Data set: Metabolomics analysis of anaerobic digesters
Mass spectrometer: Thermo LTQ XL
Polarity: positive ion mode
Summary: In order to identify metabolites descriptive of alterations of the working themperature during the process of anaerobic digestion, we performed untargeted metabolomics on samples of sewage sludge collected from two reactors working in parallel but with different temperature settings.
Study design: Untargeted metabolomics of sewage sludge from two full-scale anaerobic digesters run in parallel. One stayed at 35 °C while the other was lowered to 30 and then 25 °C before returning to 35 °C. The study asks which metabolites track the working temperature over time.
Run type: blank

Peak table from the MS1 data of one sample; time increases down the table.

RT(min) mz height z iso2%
7.84 524.306 7.2e3 - -
7.84 218.033 6.2e3 - -
7.86 146.980 5.8e3 - -
7.87 286.108 1.2e4 - -
7.89 101.073 6.9e3 - -
7.90 202.180 1.0e4 - -
7.92 107.055 7.3e3 - -
7.92 80.993 6.3e3 - -
7.92 138.938 5.9e3 - -
7.93 178.122 1.9e4 - -
7.93 326.067 9.6e3 - -
7.93 479.279 8.9e3 - -
7.93 547.402 8.7e3 - -
7.93 164.140 8.2e3 - -
7.93 192.138 7.6e3 - -
7.93 328.321 7.6e3 - -
7.95 124.088 7.0e3 - -
7.95 207.159 6.5e3 - -
7.96 96.921 1.6e4 - -
7.96 166.113 1.0e4 - -
7.96 123.111 6.6e3 - -
7.96 199.188 5.3e3 - -
7.98 159.124 6.9e3 - -
7.99 109.076 2.3e4 - -
8.01 97.076 1.0e4 - -
8.01 111.091 9.7e3 - -
8.02 482.405 8.1e3 - -
8.04 178.125 1.4e4 - -
8.04 124.088 1.2e4 - -
8.05 104.107 8.9e3 - -
8.05 61.047 6.0e3 - -
8.05 171.068 5.2e3 - -
8.05 79.990 5.1e3 - -
8.07 364.091 8.7e3 - -
8.08 81.988 2.0e4 - -
8.08 112.896 1.3e4 - -
8.08 166.114 9.4e3 - -
8.08 107.055 6.7e3 - -
8.08 263.178 5.9e3 - -
8.10 64.015 2.9e5 - -
8.10 101.072 1.8e4 - -
8.10 267.172 9.0e3 - -
8.11 60.044 3.8e5 - -
8.11 114.091 1.4e4 - -
8.13 151.096 7.2e3 - -
8.13 195.122 6.2e3 - -
8.14 83.060 1.1e4 - -
8.14 218.033 1.0e4 - -
8.14 123.072 5.1e3 - -
8.16 165.113 1.9e5 - -
8.16 287.116 9.0e4 - -
8.16 611.355 1.0e4 - -
8.16 438.378 7.9e3 - -
8.17 325.072 1.2e4 - -
8.19 526.430 5.1e3 - -
8.20 158.012 1.5e4 - -
8.20 107.055 1.1e4 - -
8.20 144.982 1.1e4 - -
8.20 207.159 7.9e3 - -
8.22 60.044 4.0e5 - -
8.22 64.015 3.4e5 - -
8.22 165.109 1.1e5 - -
8.22 164.103 1.7e4 - -
8.22 82.970 5.2e3 - -
8.23 95.060 1.1e4 - -
8.23 87.091 9.2e3 - -
8.25 60.044 3.2e5 - -
8.25 164.107 4.5e4 - -
8.25 81.988 2.1e4 - -
8.25 178.122 1.5e4 - -
8.26 286.107 2.0e4 - -
8.26 73.076 1.1e4 - -
8.26 164.117 9.4e3 - -
8.26 164.120 9.1e3 - -
8.26 212.086 7.3e3 - -
8.26 254.157 7.1e3 - -
8.26 77.071 6.1e3 - -
8.28 310.093 6.0e3 - -
8.29 100.112 7.0e3 - -
8.29 123.131 6.1e3 - -
8.29 158.153 5.5e3 - -
8.29 123.096 5.4e3 - -
8.31 114.892 9.3e3 - -
8.31 124.088 8.1e3 - -
8.31 288.117 7.7e3 - -
8.32 64.015 2.9e5 - -
8.32 204.141 1.3e4 - -
8.32 482.405 8.6e3 - -
8.32 60.057 8.1e3 - -
8.32 241.049 5.5e3 - -
8.34 182.031 1.0e4 - -
8.34 199.180 9.6e3 - -
8.35 97.076 6.5e3 - -
8.37 60.044 3.3e5 - -
8.37 165.109 7.4e4 - -
8.37 109.076 2.3e4 - -
8.37 289.113 7.0e3 - -
8.39 112.896 1.9e4 - -
8.39 325.073 1.4e4 - -
8.40 104.107 8.3e3 - -
